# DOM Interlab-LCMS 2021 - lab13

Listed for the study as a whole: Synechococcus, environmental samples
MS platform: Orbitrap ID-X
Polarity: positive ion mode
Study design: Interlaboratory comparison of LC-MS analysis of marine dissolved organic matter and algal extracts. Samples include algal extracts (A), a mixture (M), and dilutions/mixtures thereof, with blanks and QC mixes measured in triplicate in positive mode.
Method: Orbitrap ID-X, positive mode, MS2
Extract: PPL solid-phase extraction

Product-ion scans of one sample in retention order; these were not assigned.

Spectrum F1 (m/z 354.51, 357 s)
peak_mz = [202.29,259.35,262.37,277.38,280.43,290.39,294.46,319.43,322.45,336.48,336.55,337.46,354.51,354.54,354.58,354.62]
abundance = [11.9,13.5,13.5,12.0,79.4,18.0,37.6,17.0,34.3,15.7,13.7,22.0,42.8,100.0,67.0,20.8]

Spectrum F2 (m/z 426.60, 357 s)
peak_mz = [103.14,155.26,163.22,285.39,331.45,345.48,349.48,359.47,363.50,373.50,377.50,391.53,408.61,409.56,426.56,426.60,426.63,426.67]
abundance = [61.5,17.2,38.6,19.6,25.7,19.4,15.9,28.2,22.8,25.8,23.3,57.5,42.1,48.6,16.9,47.3,100.0,15.9]

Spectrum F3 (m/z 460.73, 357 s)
peak_mz = [89.15,117.17,133.22,161.24,177.29,347.46,365.48,379.51,393.51,397.54,407.54,407.57,425.57,443.69,444.69,460.66,460.69,460.73]
abundance = [31.0,100.0,26.5,13.3,11.4,6.3,5.3,5.1,8.4,4.5,5.7,4.8,11.0,25.1,5.9,4.8,9.3,18.2]

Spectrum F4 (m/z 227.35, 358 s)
peak_mz = [71.12,95.14,99.14,105.17,107.19,109.17,121.22,131.22,133.20,135.18,145.25,149.24,151.19,163.27,167.24,173.27,191.30,209.32]
abundance = [21.9,64.6,79.6,16.1,18.3,15.4,11.9,24.0,17.8,5.3,19.7,82.0,3.8,13.7,20.4,20.7,100.0,37.1]

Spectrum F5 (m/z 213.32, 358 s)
peak_mz = [55.07,79.13,85.11,91.14,93.16,95.14,105.17,107.19,117.19,121.22,131.22,135.21,149.24,159.24,167.27,177.27,195.29,213.32]
abundance = [3.2,7.2,2.1,6.6,11.3,18.8,6.5,25.1,16.0,6.4,25.5,8.5,37.5,31.3,6.5,100.0,22.8,18.1]

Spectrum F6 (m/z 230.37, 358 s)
peak_mz = [85.11,93.16,95.14,107.19,121.22,131.22,135.21,149.24,159.24,167.27,177.27,195.29,213.32,230.37,230.38,230.42,230.44]
abundance = [5.3,3.6,3.6,9.3,2.9,6.0,6.8,27.9,7.5,5.0,52.4,100.0,39.2,5.0,4.0,4.5,3.4]

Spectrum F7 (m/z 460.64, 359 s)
peak_mz = [89.15,117.17,133.22,347.46,365.49,375.48,379.51,393.51,407.54,407.57,411.54,425.57,425.60,443.59,443.69,460.66,460.69,460.73]
abundance = [36.5,100.0,30.3,18.6,21.0,15.7,18.2,24.8,23.6,18.9,20.2,52.3,20.0,20.8,27.2,20.0,25.5,20.3]

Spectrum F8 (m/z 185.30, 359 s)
peak_mz = [67.12,79.13,81.15,83.13,93.16,97.16,105.17,107.16,107.19,109.17,111.15,121.22,125.18,135.18,139.18,149.24,153.21,167.27]
abundance = [22.1,62.6,29.2,26.0,19.2,16.0,13.0,21.3,100.0,49.3,47.2,43.1,27.4,37.1,14.8,68.8,21.0,83.7]

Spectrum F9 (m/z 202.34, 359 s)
peak_mz = [79.13,81.15,93.16,95.18,105.17,107.19,109.17,121.22,131.22,139.25,149.24,167.27,184.32,185.30,202.32,202.36]
abundance = [4.0,5.4,4.8,3.5,5.1,40.4,15.2,18.4,4.3,5.1,38.3,100.0,2.4,14.8,4.9,11.3]

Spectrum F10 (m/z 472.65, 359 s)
peak_mz = [331.45,359.47,377.50,391.53,405.52,405.56,409.56,419.55,419.59,423.51,423.55,437.58,437.61,438.58,455.61,455.64,472.65,472.68]
abundance = [28.2,34.6,50.0,38.3,56.5,27.9,31.3,45.0,36.9,13.1,43.2,100.0,58.3,29.8,53.4,30.4,28.6,32.6]

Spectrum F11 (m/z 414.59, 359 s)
peak_mz = [243.31,289.36,303.42,321.42,321.45,331.45,335.44,339.44,349.44,349.47,353.47,363.47,363.50,367.47,381.50,381.53,399.52,399.56]
abundance = [14.3,14.8,38.5,51.4,41.4,30.9,35.7,31.2,41.4,42.9,49.4,31.7,58.9,36.2,100.0,86.6,52.2,37.1]

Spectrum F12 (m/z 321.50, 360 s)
peak_mz = [173.54,229.36,244.34,257.38,261.42,262.37,262.40,289.40,289.44,290.39,290.43,290.45,304.42,321.46,321.50,321.54]
abundance = [2.1,11.5,2.6,2.8,4.0,2.1,2.1,2.6,100.0,2.5,6.5,9.8,3.3,7.4,56.4,6.0]

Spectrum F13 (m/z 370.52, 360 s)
peak_mz = [217.30,231.33,233.35,249.36,259.35,263.35,277.35,277.38,291.41,295.41,305.40,309.44,319.43,323.40,323.43,337.46,337.50,355.49]
abundance = [27.1,26.7,30.2,29.1,41.0,23.8,13.4,70.1,35.9,32.7,42.7,36.8,39.9,16.0,56.7,100.0,24.1,66.4]

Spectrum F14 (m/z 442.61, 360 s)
peak_mz = [173.54,301.41,329.43,347.46,361.49,365.48,375.48,379.51,389.51,389.54,393.51,407.54,407.57,425.57,442.61,442.64]
abundance = [21.4,27.0,27.3,39.6,40.6,27.0,35.3,37.1,39.7,36.6,47.5,100.0,47.2,78.7,53.8,28.6]

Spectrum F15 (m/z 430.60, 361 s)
peak_mz = [275.36,289.39,317.42,335.44,345.44,349.47,353.47,363.47,367.50,377.50,377.53,381.50,395.53,395.56,413.55,430.60,430.65,430.69]
abundance = [20.6,26.5,35.3,47.2,22.7,42.1,27.2,53.2,41.1,50.4,25.4,53.1,100.0,32.0,51.3,24.7,42.8,14.3]

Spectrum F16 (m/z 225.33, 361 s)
peak_mz = [81.11,95.14,105.17,107.16,109.17,111.15,119.20,147.23,151.22,161.26,165.25,167.24,179.28,189.28,207.31,225.34,225.42]
abundance = [4.4,37.8,3.9,100.0,5.1,5.0,5.9,6.0,67.6,7.6,7.5,54.8,8.8,2.8,5.8,5.1,6.1]

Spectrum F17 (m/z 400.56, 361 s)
peak_mz = [86.18,176.27,275.36,289.39,307.39,307.42,321.45,325.45,335.41,335.44,339.44,339.48,349.47,353.44,353.47,367.47,367.50,385.53]
abundance = [46.1,63.8,25.7,39.1,24.2,46.2,38.9,24.1,16.3,45.2,29.1,31.1,46.0,16.0,35.1,40.6,100.0,47.8]

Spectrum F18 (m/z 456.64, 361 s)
peak_mz = [315.44,343.46,361.49,371.48,375.52,389.51,393.54,403.54,403.57,407.50,407.54,421.53,421.57,421.60,422.57,439.60,456.64,456.68]
abundance = [29.1,34.2,36.4,21.4,38.7,53.0,34.4,55.6,25.2,13.9,37.6,33.2,100.0,36.1,30.8,82.3,43.0,25.8]

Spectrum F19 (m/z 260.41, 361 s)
peak_mz = [86.18,87.19,95.14,107.16,151.23,153.21,165.25,167.24,168.30,179.28,211.31,225.34,228.33,260.39,260.42,260.46]
abundance = [10.2,6.2,33.0,21.7,100.0,15.8,7.2,56.9,7.3,6.8,22.9,31.0,21.1,7.4,31.2,43.1]

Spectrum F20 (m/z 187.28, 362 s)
peak_mz = [67.12,79.13,81.15,85.15,91.14,93.16,109.17,111.15,119.17,127.20,137.20,155.22,169.25,173.25]
abundance = [4.5,5.1,45.4,2.2,3.5,3.3,82.1,6.2,3.5,5.0,100.0,4.3,2.5,3.1]

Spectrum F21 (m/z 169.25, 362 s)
peak_mz = [55.07,67.12,71.12,79.13,81.15,85.15,91.14,95.14,99.14,109.17,123.20,127.20,137.20,141.23,151.23,169.25,169.34]
abundance = [4.6,7.6,9.3,12.7,60.7,8.4,5.5,9.0,13.4,100.0,8.2,49.1,75.6,11.2,10.6,37.7,15.5]

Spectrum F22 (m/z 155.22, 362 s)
peak_mz = [55.07,55.11,67.12,73.01,79.13,81.15,83.13,85.15,91.14,95.14,99.14,109.17,111.15,114.20,127.20,129.18,137.20,155.22]
abundance = [19.2,22.8,32.1,9.7,19.9,100.0,45.0,17.4,11.7,34.7,13.9,55.0,88.1,64.8,34.3,25.1,30.5,84.3]

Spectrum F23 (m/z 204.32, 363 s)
peak_mz = [81.15,82.15,109.17,110.18,117.19,137.20,138.20,145.25,147.23,149.17,149.26,156.23,163.20,170.26,174.26,175.30,187.30,188.29]
abundance = [10.9,9.8,17.0,27.9,8.4,32.6,100.0,14.0,9.4,3.7,10.0,8.6,2.5,12.8,9.4,12.6,7.8,21.7]

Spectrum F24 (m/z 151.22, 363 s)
peak_mz = [55.07,67.12,79.13,81.11,81.15,87.09,91.14,93.16,95.14,95.18,103.16,105.17,107.19,109.17,123.20,133.20,151.23,151.26]
abundance = [15.1,17.5,19.5,28.8,25.1,4.5,7.1,5.9,71.7,15.2,3.5,25.1,5.1,39.6,47.9,10.9,100.0,9.6]

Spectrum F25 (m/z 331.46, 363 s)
peak_mz = [81.15,84.16,93.16,95.18,103.14,107.19,121.18,123.24,127.16,135.21,149.21,173.30,173.54,299.40,300.40,331.46,331.49,331.52]
abundance = [11.3,10.1,8.9,8.2,5.6,8.5,7.6,8.9,3.2,7.0,6.2,9.3,9.9,75.1,10.0,38.0,63.2,100.0]

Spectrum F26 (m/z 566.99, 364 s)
peak_mz = [96.18,114.20,173.54,209.37,226.42,228.39,321.58,322.57,323.57,339.61,341.58,435.76,436.77,452.81,453.79,548.96,549.97,566.99]
abundance = [1.9,9.5,1.5,9.5,3.6,5.2,1.6,10.5,2.6,3.4,3.5,12.9,4.1,2.0,3.9,29.7,14.4,100.0]

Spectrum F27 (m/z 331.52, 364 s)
peak_mz = [81.15,84.16,93.16,95.18,107.19,123.24,135.21,149.21,163.24,173.30,173.54,274.25,297.43,299.40,331.46,331.49,331.52]
abundance = [16.0,9.1,13.4,11.0,10.4,10.4,10.3,16.0,9.7,8.7,9.1,4.9,10.7,48.5,25.7,63.1,100.0]

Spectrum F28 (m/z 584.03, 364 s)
peak_mz = [114.20,209.37,228.39,259.46,322.57,339.61,341.58,435.76,436.77,453.79,531.68,531.71,548.96,549.71,549.74,549.97,566.99,567.99]
abundance = [4.6,6.4,2.5,2.4,6.6,2.4,2.6,9.9,2.4,3.1,2.4,2.3,27.0,3.6,2.6,15.1,100.0,48.1]

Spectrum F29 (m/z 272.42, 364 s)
peak_mz = [109.17,111.15,121.22,123.24,137.23,139.25,165.25,167.27,191.30,209.32,219.32,237.35,255.38,272.42,272.43,272.47]
abundance = [12.3,100.0,8.6,8.0,6.0,13.6,8.6,65.8,6.2,18.0,9.5,15.2,37.3,7.3,15.7,14.0]

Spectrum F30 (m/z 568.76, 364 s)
peak_mz = [86.18,114.20,173.54,173.55,209.37,210.38,323.57,324.58,436.77,437.77,501.64,515.70,533.69,533.73,550.97,551.73,568.84,569.00]
abundance = [3.2,5.5,7.5,3.3,3.2,3.1,3.0,3.6,3.3,6.8,4.9,3.4,6.5,4.4,31.7,7.4,3.1,100.0]

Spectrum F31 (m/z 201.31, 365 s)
peak_mz = [81.15,95.18,99.14,109.17,119.20,123.20,127.20,132.10,137.23,141.23,146.85,151.22,159.27,169.25,183.28,186.29,201.33,201.34]
abundance = [19.1,18.1,13.1,21.0,17.9,34.0,47.6,7.0,18.7,17.1,5.0,65.0,14.6,48.9,12.9,100.0,80.8,14.9]

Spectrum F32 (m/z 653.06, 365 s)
peak_mz = [86.18,87.13,89.15,90.15,131.20,133.22,134.22,173.54,175.27,177.29,221.36,259.46,309.50,353.57,591.95,636.02,637.02,653.06]
abundance = [2.8,13.7,100.0,3.9,5.9,92.4,4.9,3.1,5.0,26.5,7.1,3.5,2.8,2.9,2.6,54.2,21.7,34.6]

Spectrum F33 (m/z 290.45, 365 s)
peak_mz = [113.17,115.15,116.19,127.20,177.27,181.23,191.30,195.29,205.29,209.32,219.32,237.35,241.35,255.38,273.40,290.42,290.46,290.50]
abundance = [4.5,1.9,5.9,4.8,7.7,1.9,4.7,10.4,4.9,5.3,6.8,16.1,4.7,11.0,8.3,9.8,24.0,100.0]

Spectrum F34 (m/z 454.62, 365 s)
peak_mz = [313.42,331.45,359.47,377.50,387.49,391.53,401.56,405.52,419.55,419.59,422.57,436.59,437.58,437.62,454.62,454.66,454.69,454.73]
abundance = [28.3,29.2,42.5,34.6,32.6,32.2,40.6,44.0,100.0,79.9,32.4,37.4,90.3,50.1,74.2,79.7,53.9,42.8]

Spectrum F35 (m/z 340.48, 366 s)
peak_mz = [140.21,182.26,202.29,203.27,231.29,262.37,280.40,280.43,290.39,305.44,308.42,322.45,323.47,340.48,340.51,340.55,340.59]
abundance = [35.0,38.7,35.0,28.0,15.7,47.1,41.3,29.1,57.2,45.9,52.5,65.2,34.9,81.1,93.7,100.0,29.7]

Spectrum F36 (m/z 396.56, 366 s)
peak_mz = [166.21,273.38,301.41,315.44,319.43,333.46,361.49,361.52,364.50,365.50,378.53,379.52,396.52,396.56,396.60,396.61,396.63]
abundance = [16.5,31.4,39.4,32.7,36.9,37.4,63.5,42.8,48.4,64.3,41.1,81.4,36.4,100.0,39.0,45.4,68.1]

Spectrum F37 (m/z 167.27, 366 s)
peak_mz = [55.07,55.11,79.13,81.15,83.17,85.04,91.14,93.16,95.14,107.19,109.17,111.19,121.22,125.22,131.22,139.21,149.24,167.27]
abundance = [34.1,10.8,26.1,14.9,10.6,4.1,19.3,28.3,12.2,81.0,72.9,19.6,22.1,10.6,24.5,27.7,52.2,100.0]

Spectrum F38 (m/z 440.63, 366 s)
peak_mz = [327.45,345.48,359.50,373.50,377.50,387.53,391.49,391.53,405.52,405.56,422.60,423.55,423.59,424.58,440.59,440.63,440.66,440.70]
abundance = [36.0,40.7,40.6,44.4,36.0,58.1,33.4,39.7,50.2,100.0,33.2,48.9,81.8,29.0,44.9,68.9,63.2,30.7]

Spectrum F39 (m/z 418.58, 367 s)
peak_mz = [173.54,231.29,277.38,305.40,323.43,333.43,337.46,341.46,351.46,355.49,365.48,369.48,383.51,383.55,401.54,418.61,418.64,418.67]
abundance = [17.1,8.4,18.2,30.0,36.6,21.0,29.5,18.4,38.1,27.1,35.0,26.1,64.7,18.6,21.7,28.6,100.0,65.6]

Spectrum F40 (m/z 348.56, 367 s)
peak_mz = [124.23,127.16,173.54,176.32,199.24,217.27,229.31,265.33,298.48,313.44,316.50,317.43,317.51,330.53,348.49,348.52,348.56,348.60]
abundance = [4.2,1.7,2.2,3.7,4.2,2.4,1.5,1.4,1.6,1.2,32.8,1.7,5.2,1.2,2.0,4.7,100.0,3.4]

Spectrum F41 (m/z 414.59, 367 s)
peak_mz = [231.33,273.38,291.41,301.41,319.40,319.43,333.46,337.46,347.46,351.49,361.49,365.45,365.49,379.48,379.51,379.55,397.54,414.59]
abundance = [21.8,26.5,21.8,30.8,14.3,46.9,35.0,25.7,44.7,31.3,44.8,16.9,40.6,25.8,100.0,23.8,59.7,33.6]

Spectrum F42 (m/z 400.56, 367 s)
peak_mz = [259.35,287.38,287.41,305.40,319.43,323.43,333.43,337.46,347.49,351.46,365.49,365.52,383.51,400.55,400.61,400.64]
abundance = [19.9,17.9,16.7,29.3,24.1,18.2,25.0,32.3,26.3,29.2,59.9,31.7,39.0,100.0,22.2,28.0]

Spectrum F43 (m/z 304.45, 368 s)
peak_mz = [82.15,105.14,108.19,119.17,150.24,182.30,183.30,304.46]
abundance = [12.9,6.5,3.5,2.8,6.7,100.0,3.4,73.4]

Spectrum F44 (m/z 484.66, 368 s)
peak_mz = [173.54,371.48,371.52,389.51,403.54,407.54,417.53,421.57,431.56,431.60,435.56,449.59,449.63,450.59,467.62,467.66,484.66,484.70]
abundance = [27.1,32.3,27.0,35.5,35.1,26.4,45.6,30.9,38.6,46.0,46.3,100.0,68.8,39.1,62.0,51.7,33.7,57.7]

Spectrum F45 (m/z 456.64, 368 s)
peak_mz = [331.41,345.44,345.48,363.47,373.46,373.50,377.50,391.49,391.53,395.53,405.52,405.56,409.52,409.55,423.55,423.58,441.58,441.61]
abundance = [24.3,34.9,40.2,49.3,20.8,47.3,44.8,53.7,53.0,50.7,37.2,58.9,53.8,35.4,97.1,100.0,59.5,53.6]

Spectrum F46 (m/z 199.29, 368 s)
peak_mz = [55.07,55.11,74.17,79.13,83.17,91.14,93.16,97.16,107.19,109.17,111.19,121.18,139.18,139.21,149.21,167.24,181.27,199.38]
abundance = [20.3,10.9,12.7,7.9,16.6,8.3,50.2,19.7,7.2,8.8,38.3,100.0,2.8,78.3,11.4,32.3,7.9,47.5]

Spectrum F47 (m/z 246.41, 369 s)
peak_mz = [56.11,69.14,95.18,109.21,127.20,137.23,140.28,154.28,169.25,186.33,193.31,211.34,229.33,246.39,246.41,246.43]
abundance = [8.3,4.5,4.7,10.7,13.6,5.1,9.3,54.6,6.8,100.0,4.2,10.5,4.6,8.5,19.9,14.4]

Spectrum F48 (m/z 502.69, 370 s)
peak_mz = [89.15,116.19,117.17,133.22,144.21,161.24,173.54,177.29,391.53,419.55,437.58,451.61,452.61,469.60,469.64,473.63,487.66,487.76]
abundance = [41.3,8.7,100.0,35.9,9.7,9.4,7.6,13.9,9.4,12.7,13.6,18.4,7.7,9.4,15.1,11.1,10.3,22.6]

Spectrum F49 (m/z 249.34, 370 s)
peak_mz = [101.12,119.15,129.15,133.18,143.18,157.21,161.26,175.26,189.24,189.28,189.32,203.31,217.31,249.36,249.37,249.41,249.42,249.44]
abundance = [17.8,21.6,14.0,25.0,80.0,100.0,11.1,11.7,9.7,19.7,9.5,9.0,9.1,15.2,23.9,11.5,14.0,13.6]

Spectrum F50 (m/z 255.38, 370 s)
peak_mz = [109.17,111.15,121.22,139.21,139.25,149.24,163.20,167.27,177.27,191.30,195.26,195.29,209.32,223.28,237.35,255.38,255.46,255.47]
abundance = [15.8,100.0,16.7,13.1,13.7,18.3,7.6,45.6,14.4,13.1,16.8,20.3,14.9,8.3,20.2,16.6,21.9,29.0]

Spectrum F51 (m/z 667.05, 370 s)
peak_mz = [86.18,87.13,89.15,103.14,133.22,146.26,147.21,153.21,173.54,175.27,177.29,259.46,613.84,650.01,651.01,666.89,666.95,667.05]
abundance = [19.3,23.1,66.2,100.0,53.5,22.5,8.1,9.0,24.0,7.7,12.5,35.8,8.3,44.6,15.4,9.0,22.9,36.8]

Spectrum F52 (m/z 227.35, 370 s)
peak_mz = [93.16,107.19,109.17,109.21,121.22,123.20,149.24,151.26,153.21,163.20,163.27,167.24,167.27,177.27,195.16,195.26,209.32,209.36]
abundance = [16.5,25.4,27.3,30.1,81.5,100.0,26.3,24.0,27.7,33.7,22.5,24.9,29.8,28.0,27.4,24.2,18.3,19.0]

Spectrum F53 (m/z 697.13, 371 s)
peak_mz = [87.13,89.15,90.15,131.20,133.22,134.22,146.26,173.55,175.27,177.29,221.36,259.46,283.46,309.50,353.57,680.09,681.09,697.13]
abundance = [17.4,100.0,4.3,5.3,83.2,4.8,2.8,3.3,6.7,29.6,7.3,4.7,3.4,2.9,3.4,36.2,20.5,29.3]

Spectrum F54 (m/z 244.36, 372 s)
peak_mz = [81.15,109.17,124.20,141.23,152.22,156.26,184.28,184.32,212.30,244.36,244.41,244.45]
abundance = [4.0,2.0,21.5,2.5,7.1,15.2,64.1,2.9,100.0,2.2,8.0,2.3]

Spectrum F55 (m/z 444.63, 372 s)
peak_mz = [289.39,303.42,317.42,331.45,349.47,359.47,363.50,377.50,381.53,391.53,395.53,409.52,409.56,410.56,427.58,444.63,444.68,444.75]
abundance = [23.9,25.0,26.9,38.3,48.0,31.1,40.7,52.1,32.1,59.1,44.7,28.1,100.0,24.1,53.5,25.1,41.8,22.4]

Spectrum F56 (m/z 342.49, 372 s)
peak_mz = [103.18,205.29,219.32,247.34,265.37,275.36,279.40,282.41,293.39,307.42,307.46,310.44,325.45,342.49,342.55,342.57]
abundance = [100.0,21.6,22.6,26.4,31.1,19.4,29.6,16.1,26.0,37.2,22.8,23.1,36.9,22.1,52.4,23.2]

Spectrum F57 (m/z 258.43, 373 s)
peak_mz = [81.15,86.18,88.13,121.22,146.26,166.29,167.24,184.28,184.32,195.29,198.35,208.34,241.35,258.41,258.43,258.44]
abundance = [7.8,19.0,12.2,6.9,7.8,19.1,8.0,8.2,100.0,8.9,7.9,8.4,12.1,12.8,8.6,33.2]

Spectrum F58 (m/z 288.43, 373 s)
peak_mz = [115.15,151.22,175.25,193.28,211.31,221.30,225.34,239.33,247.32,253.36,253.39,271.39,275.34,288.41,288.42,288.44,288.48,288.52]
abundance = [2.5,4.8,5.0,8.1,6.4,6.5,4.9,10.7,20.6,11.8,4.7,10.0,7.2,4.6,5.5,13.5,100.0,10.9]

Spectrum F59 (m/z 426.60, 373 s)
peak_mz = [285.39,303.42,331.45,345.48,349.48,359.47,363.50,373.50,377.46,377.50,391.53,391.56,394.54,409.56,426.56,426.60,426.64,426.67]
abundance = [36.2,31.3,48.4,39.8,32.9,40.7,43.0,42.0,13.7,51.2,99.4,39.0,32.4,100.0,26.7,71.6,70.9,42.9]

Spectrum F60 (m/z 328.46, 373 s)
peak_mz = [191.26,205.29,236.33,250.36,251.34,254.35,268.38,275.40,293.43,296.41,311.42,311.46,328.41,328.46,328.52,328.54,328.55]
abundance = [22.5,28.7,23.9,23.9,32.3,32.4,26.5,21.4,37.2,61.0,27.6,30.3,10.9,24.1,54.8,24.3,100.0]
